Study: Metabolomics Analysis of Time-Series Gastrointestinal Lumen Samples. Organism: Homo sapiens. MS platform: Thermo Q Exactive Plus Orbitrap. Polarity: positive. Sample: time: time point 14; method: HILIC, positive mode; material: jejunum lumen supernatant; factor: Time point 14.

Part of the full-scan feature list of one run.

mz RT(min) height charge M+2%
402.309 5.93 1.0e6 1 -
118.086 5.93 7.8e5 - -
438.240 5.93 6.4e5 1 -
214.145 5.93 4.1e5 - -
366.238 5.93 3.2e5 - -
388.293 5.93 3.1e5 - -
258.113 5.93 3.0e5 - -
277.119 5.94 1.1e6 1 -
203.151 5.94 3.7e5 - -
241.204 5.95 9.7e5 2 -
248.129 5.95 2.9e5 - -
391.101 5.96 5.7e5 - -
214.151 5.96 3.2e5 - -
204.066 5.97 9.8e5 1 -
60.045 5.97 9.1e5 - -
210.113 5.97 7.9e5 - -
189.160 5.97 4.5e5 - -
468.251 5.97 3.9e5 1 -
74.097 5.98 2.1e6 - -
352.167 5.98 4.5e5 1 -
221.117 5.98 4.4e5 - -
698.434 5.99 1.7e6 1 -
77.039 5.99 1.4e6 - -
357.301 5.99 9.5e5 1 -
703.389 5.99 8.0e5 1 -
276.135 5.99 5.5e5 1 14
370.122 5.99 4.4e5 - -
508.313 5.99 3.4e5 1 -
513.268 5.99 3.0e5 - -
223.094 5.99 2.4e5 - -
339.290 5.99 2.4e5 - -
214.148 5.99 6.2e5 1 -
205.098 5.99 5.3e5 - -
472.315 5.99 5.3e5 - -
203.082 5.99 3.5e5 - -
192.102 5.99 3.2e5 - -
140.156 5.99 3.1e5 - -
466.318 6.00 1.9e6 1 5
134.118 6.00 8.1e5 - -
448.307 6.00 5.0e5 1 -
214.036 6.00 3.9e5 - -
511.376 6.00 3.1e5 1 -
483.344 6.00 3.0e5 1 -
83.061 6.01 2.3e6 - -
500.346 6.01 5.6e5 1 -
531.311 6.01 5.1e5 1 -
514.285 6.01 4.8e5 1 -
182.118 6.01 3.1e5 - -
701.374 6.02 2.4e6 1 -
263.238 6.02 2.0e6 1 -
337.275 6.02 1.3e6 1 -
724.450 6.02 1.2e6 1 -
245.227 6.02 5.0e5 - -
717.348 6.02 4.7e5 1 -
77.378 6.02 4.5e5 - -
679.392 6.02 4.0e5 1 -
499.328 6.02 3.9e5 - -
139.123 6.02 3.4e5 - -
74.060 6.02 2.9e5 - -
266.151 6.02 2.5e5 - -
661.382 6.02 2.4e5 - -
222.077 6.03 2.8e5 - -
77.039 6.04 1.5e6 - -
214.102 6.04 9.1e5 - -
199.108 6.04 9.0e5 1 -
262.120 6.04 3.0e5 - -
694.403 6.05 1.8e6 1 -
353.270 6.05 9.0e5 1 -
699.358 6.05 8.4e5 1 -
118.087 6.05 7.8e5 - -
220.115 6.05 3.5e5 - -
220.098 6.06 1.4e6 1 -
60.045 6.06 8.7e5 - -
88.112 6.06 7.8e5 - -
214.036 6.06 4.7e5 - -
264.146 6.07 2.0e6 1 -
304.188 6.07 8.5e5 1 -
316.130 6.07 6.7e5 1 -
147.077 6.07 5.5e5 - -
444.209 6.07 3.1e5 - -
362.241 6.07 2.8e5 - -
349.245 6.07 2.7e5 - -
430.296 6.08 1.2e6 1 -
310.177 6.08 1.1e6 1 -
528.264 6.08 8.7e5 1 -
323.172 6.08 3.7e5 - -
309.157 6.08 3.2e5 - -
508.313 6.08 2.9e5 - -
208.097 6.09 1.7e6 1 -
392.133 6.09 9.2e5 1 -
88.112 6.09 6.8e5 - -
724.450 6.09 5.2e5 1 -
147.044 6.09 4.4e5 - -
160.133 6.10 1.6e6 - -
701.374 6.10 1.5e6 1 -
168.102 6.10 1.5e6 1 -
355.285 6.10 9.6e5 1 -
417.333 6.10 5.5e5 1 -
263.238 6.10 4.9e5 - -
115.123 6.10 2.6e5 - -
717.349 6.10 2.6e5 1 -
110.060 6.10 1.4e6 - -
214.032 6.10 5.6e5 - -
492.188 6.10 4.5e5 1 -
415.293 6.10 4.3e5 - -
588.362 6.10 4.2e5 - -
672.419 6.10 2.6e5 - -
72.081 6.10 2.4e5 - -
235.120 6.12 1.3e6 1 -
214.102 6.12 9.8e5 - -
88.112 6.12 6.4e5 - -
694.403 6.12 4.4e5 1 -
699.358 6.12 2.9e5 - -
369.119 6.13 1.9e6 - -
282.146 6.13 1.1e6 1 -
228.098 6.13 6.5e5 - -
329.176 6.13 4.5e5 1 -
415.318 6.13 3.0e5 - -
455.190 6.13 2.9e5 - -
484.292 6.13 2.8e5 - -
77.039 6.14 1.6e6 - -
414.177 6.14 1.1e6 1 -
218.187 6.14 6.9e5 1 -
214.036 6.14 3.8e5 - -
161.093 6.14 1.0e6 - -
547.343 6.14 7.1e5 1 -
336.145 6.14 6.0e5 - -
144.066 6.14 4.1e5 - -
312.131 6.14 2.6e5 - -
257.187 6.15 1.4e6 1 -
406.235 6.15 4.6e5 1 -
317.085 6.15 4.1e5 - -
530.316 6.15 3.8e5 1 -
533.327 6.16 8.2e5 1 -
291.146 6.16 7.6e5 - -
340.163 6.16 5.5e5 1 -
516.300 6.16 3.5e5 1 -
273.145 6.17 1.1e6 1 -
453.251 6.17 4.5e5 1 -
423.204 6.17 3.7e5 - -
376.235 6.17 3.2e5 - -
314.093 6.17 2.8e5 - -
498.290 6.17 2.3e5 - -
334.213 6.18 1.2e6 1 -
60.045 6.18 8.4e5 - -
509.240 6.18 5.3e5 1 -
168.066 6.18 4.9e5 - -
126.067 6.18 3.7e5 - -
391.101 6.18 6.5e5 1 -
222.113 6.19 6.4e5 1 -
325.140 6.19 3.0e5 - -
417.334 6.19 2.9e5 - -
106.087 6.20 9.5e5 1 -
118.087 6.20 9.4e5 - -
265.178 6.20 8.0e5 1 -
309.182 6.20 7.4e5 1 -
214.106 6.20 5.4e5 - -
214.145 6.20 4.8e5 - -
154.087 6.21 6.4e5 - -
357.182 6.21 5.5e5 1 -
259.148 6.21 3.9e5 - -
414.301 6.22 7.7e5 1 -
303.240 6.22 7.0e5 1 -
235.130 6.22 4.7e5 - -
489.366 6.22 4.1e5 1 -
267.169 6.22 3.8e5 1 -
289.224 6.22 3.8e5 1 -
512.287 6.22 2.7e5 - -
214.032 6.22 5.7e5 - -
101.079 6.22 4.8e5 - -
86.097 6.22 4.4e5 - -
113.108 6.22 4.1e5 - -
611.346 6.22 4.0e5 1 -
653.363 6.22 2.5e5 - -
102.128 6.23 8.0e5 - -
199.108 6.23 7.7e5 - -
88.112 6.23 6.3e5 - -
349.111 6.23 3.1e5 - -
224.129 6.24 2.0e6 1 -
118.087 6.24 9.2e5 - -
780.431 6.24 5.0e5 1 -
160.097 6.24 3.5e5 - -
197.129 6.24 3.0e5 - -
372.188 6.24 2.9e5 - -
435.298 6.24 2.5e5 - -
120.081 6.24 2.4e5 - -
257.187 6.25 7.7e5 1 -
654.351 6.25 7.7e5 - -
710.497 6.26 2.3e6 1 -
730.466 6.26 1.0e6 1 14
132.113 6.26 6.8e5 - -
504.273 6.26 5.2e5 - -
489.303 6.26 3.3e5 - -
227.144 6.27 3.5e5 - -
95.086 6.27 3.2e5 - -
319.243 6.27 3.1e5 - -
103.069 6.27 2.7e5 - -
337.253 6.28 2.1e6 1 -
120.834 6.28 1.7e6 - -
128.062 6.28 1.7e6 - -
116.828 6.28 1.5e6 - -
112.074 6.28 1.4e6 - -
129.070 6.28 1.3e6 - -
105.070 6.28 1.3e6 - -
209.133 6.28 1.2e6 1 -
155.086 6.28 1.2e6 - -
115.055 6.28 1.2e6 - -
142.078 6.28 1.1e6 - -
107.572 6.28 1.1e6 - -
196.134 6.28 1.1e6 - -
119.086 6.28 1.1e6 - -
143.086 6.28 1.1e6 - -
157.102 6.28 1.0e6 - -
120.836 6.28 9.9e5 - -
116.830 6.28 9.6e5 - -
169.102 6.28 9.5e5 - -
112.077 6.28 8.5e5 - -
117.070 6.28 6.7e5 - -
165.070 6.28 6.5e5 - -
179.086 6.28 6.4e5 - -
145.102 6.28 6.2e5 - -
107.574 6.28 6.1e5 - -
131.086 6.28 5.8e5 - -
133.101 6.28 5.7e5 - -
121.084 6.28 4.9e5 - -
181.102 6.28 4.8e5 - -
156.094 6.28 4.7e5 - -
171.117 6.28 4.5e5 - -
199.149 6.28 4.3e5 - -
79.054 6.28 4.2e5 - -
112.325 6.28 3.9e5 - -
107.823 6.28 3.8e5 - -
91.054 6.29 2.2e6 - -
77.039 6.29 1.7e6 1 -
133.329 6.29 1.3e6 - -
141.070 6.29 1.3e6 - -
183.117 6.29 8.7e5 - -
133.332 6.29 8.2e5 - -
153.070 6.29 6.8e5 - -
159.117 6.29 5.9e5 - -
167.086 6.29 5.4e5 - -
121.087 6.29 3.0e5 - -
93.070 6.29 2.6e5 - -
536.326 6.29 2.2e6 - -
747.384 6.29 8.9e5 - -
133.580 6.29 4.0e5 - -
235.120 6.30 6.7e5 - -
304.181 6.30 4.0e5 - -
479.287 6.30 3.3e5 - -
561.358 6.31 7.9e5 1 -
194.118 6.31 5.4e5 - -
229.119 6.32 1.6e6 - -
79.021 6.32 2.6e5 - -
288.124 6.32 6.3e5 - -
214.148 6.32 6.1e5 - -
110.060 6.32 5.1e5 - -
150.078 6.32 4.0e5 - -
151.097 6.32 2.8e5 - -
497.360 6.32 2.6e5 - -
415.293 6.33 3.7e5 - -
489.303 6.34 4.7e5 1 -
226.072 6.34 3.9e5 - -
744.481 6.35 1.4e6 1 11
504.273 6.35 6.2e5 1 -
291.171 6.35 4.5e5 - -
531.311 6.35 3.6e5 - -
483.254 6.35 3.1e5 - -
293.162 6.35 2.1e6 1 -
77.039 6.35 1.5e6 - -
214.034 6.35 6.2e5 - -
222.113 6.35 4.9e5 - -
244.098 6.35 2.8e5 - -
605.400 6.35 2.7e5 - -
96.076 6.35 2.6e5 - -
141.087 6.36 2.0e6 - -
488.300 6.36 1.5e6 - -
369.119 6.36 1.1e6 1 -
137.071 6.36 9.7e5 - -
139.084 6.36 8.0e5 - -
214.145 6.36 5.2e5 - -
97.084 6.36 4.5e5 - -
196.098 6.36 3.8e5 - -
271.130 6.36 3.1e5 - -
318.182 6.37 1.2e6 1 -
118.087 6.37 1.1e6 - -
265.178 6.37 7.7e5 - -
433.246 6.37 6.8e5 1 -
88.112 6.37 6.6e5 - -
210.113 6.37 6.0e5 - -
783.493 6.37 4.8e5 1 -
221.093 6.37 4.0e5 - -
342.240 6.37 3.1e5 - -
490.209 6.37 2.8e5 - -
113.108 6.38 6.1e5 - -
60.064 6.38 3.6e5 - -
173.140 6.39 1.9e6 - -
449.338 6.39 7.9e5 1 -
240.087 6.39 7.6e5 1 -
116.082 6.39 4.4e5 - -
200.104 6.39 3.5e5 - -
83.061 6.39 1.5e6 1 -
427.293 6.39 5.9e5 1 -
530.280 6.39 5.2e5 1 -
450.323 6.39 4.3e5 1 -
454.294 6.39 4.1e5 1 -
208.097 6.39 3.8e5 - -
140.061 6.39 3.5e5 - -
780.431 6.39 2.7e5 - -
477.370 6.39 2.5e5 - -
263.104 6.40 1.8e6 1 -
308.161 6.40 7.0e5 1 -
509.360 6.40 6.1e5 - -
481.329 6.40 5.5e5 1 -
423.749 6.40 4.0e5 2 -
273.146 6.40 3.3e5 - -
446.291 6.40 2.9e5 - -
214.109 6.40 2.6e5 - -
202.144 6.41 3.6e5 - -
389.220 6.41 3.5e5 - -
462.269 6.41 3.0e5 - -
209.129 6.42 5.6e5 1 -
167.082 6.42 4.8e5 - -
165.103 6.43 1.1e6 1 -
137.046 6.43 4.3e5 - -
781.272 6.44 7.1e5 1 17
146.981 6.44 7.0e5 1 -
154.087 6.44 4.2e5 - -
419.117 6.44 4.0e5 - -
414.162 6.44 3.4e5 1 -
521.094 6.44 2.8e5 - -
122.097 6.45 1.9e6 - -
169.098 6.45 4.3e5 - -
399.225 6.45 2.6e5 - -
442.193 6.45 2.4e5 - -
83.061 6.46 1.5e6 - -
263.143 6.46 1.1e6 1 -
226.083 6.46 3.5e5 - -
597.289 6.47 1.3e6 1 10
464.284 6.47 5.5e5 - -
243.171 6.47 4.9e5 1 -
482.295 6.47 2.5e5 - -
139.123 6.47 7.5e5 - -
414.177 6.47 7.3e5 1 -
61.040 6.47 2.7e5 - -
111.092 6.48 1.2e6 - -
214.030 6.48 5.7e5 1 -
350.209 6.48 3.8e5 1 -
265.156 6.48 3.5e5 - -
214.145 6.49 5.0e5 - -
222.113 6.50 1.5e6 1 -
113.108 6.50 8.3e5 - -
218.139 6.50 6.0e5 1 -
273.124 6.50 3.8e5 1 -
210.136 6.50 3.5e5 - -
277.156 6.50 2.4e5 1 -
122.097 6.51 1.7e6 - -
391.101 6.51 5.0e5 1 -
281.150 6.51 3.0e5 - -
259.130 6.51 2.8e5 - -
77.039 6.51 1.6e6 - -
352.333 6.51 3.4e5 - -
195.123 6.51 3.0e5 - -
232.097 6.52 9.6e5 1 -
574.215 6.52 3.0e5 1 -
357.124 6.52 2.5e5 - -
358.144 6.53 1.7e6 1 -
313.086 6.53 1.4e6 1 -
489.186 6.53 8.6e5 1 -
467.204 6.53 4.7e5 1 -
512.262 6.53 3.7e5 1 -
305.151 6.53 3.5e5 - -
209.104 6.53 3.1e5 - -
335.068 6.53 3.0e5 - -
371.139 6.53 2.4e5 - -
83.061 6.54 1.3e6 - -
407.240 6.54 4.7e5 - -
464.193 6.54 3.6e5 - -
198.113 6.54 2.6e5 - -
526.316 6.55 1.3e6 1 -
80.050 6.55 2.5e5 - -
336.138 6.55 9.7e5 1 -
212.093 6.55 9.3e5 1 -
765.336 6.55 4.0e5 1 -
427.209 6.55 2.9e5 1 -
182.082 6.56 2.0e6 1 -
182.118 6.56 7.2e5 1 -
261.091 6.57 1.6e6 1 -
77.039 6.58 1.5e6 - -
306.149 6.58 6.0e5 - -
343.166 6.58 3.4e5 1 -
342.240 6.58 3.1e5 1 -
274.108 6.58 2.5e5 - -
304.166 6.59 2.0e6 1 -
305.187 6.59 6.4e5 1 -
72.081 6.59 3.2e5 - -
115.087 6.59 2.8e5 - -
158.118 6.59 2.5e5 - -
251.140 6.60 1.2e6 1 -
224.129 6.60 1.1e6 1 -
88.112 6.60 5.7e5 - -
